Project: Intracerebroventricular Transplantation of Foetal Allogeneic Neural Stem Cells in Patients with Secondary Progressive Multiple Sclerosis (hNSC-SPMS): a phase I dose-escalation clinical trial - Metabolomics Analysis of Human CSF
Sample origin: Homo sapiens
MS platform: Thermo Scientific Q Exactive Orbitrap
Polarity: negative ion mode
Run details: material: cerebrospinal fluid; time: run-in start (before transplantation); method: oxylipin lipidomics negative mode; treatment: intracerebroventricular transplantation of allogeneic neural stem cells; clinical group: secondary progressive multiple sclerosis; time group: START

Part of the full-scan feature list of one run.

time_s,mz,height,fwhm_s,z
56,172.0509,3.9e4,6,-
56,176.0459,3.8e4,7,-
56,203.0569,2.8e4,4,-
56,140.0343,2.8e4,2,-
56,129.8699,2.6e4,10,-
56,390.0766,2.4e4,2,-
56,148.0507,3.0e5,24,1
56,122.0348,2.5e5,20,-
56,136.0506,2.4e5,24,-
56,134.0237,2.1e5,4,-
56,163.0617,1.9e5,19,-
56,145.0512,1.5e5,9,-
56,133.0396,1.4e5,67,-
56,151.0585,1.4e5,4,-
56,107.0238,1.2e5,64,-
56,310.8980,1.2e5,4,-
56,312.8950,1.1e5,4,-
56,187.0619,9.3e4,8,-
56,164.0457,9.1e4,7,-
56,111.0188,9.0e4,9,-
56,177.0775,8.7e4,65,-
56,178.0615,7.0e4,8,-
56,182.0453,5.5e4,3,-
56,240.0641,5.1e4,75,-
56,104.9526,4.9e4,14,-
56,216.0888,4.8e4,7,-
56,205.0727,4.8e4,7,-
56,191.0566,4.5e4,7,-
56,126.0297,4.4e4,24,-
56,306.9193,4.4e4,10,-
56,136.8907,4.3e4,8,-
56,141.0296,4.2e4,9,-
56,198.0781,3.6e4,21,-
56,172.8671,3.5e4,4,-
56,110.0428,3.4e4,67,-
56,173.8683,3.4e4,11,-
56,142.9952,3.3e4,4,-
56,360.9745,3.1e4,9,-
56,181.0722,2.7e4,4,-
57,261.9419,2.3e5,56,-
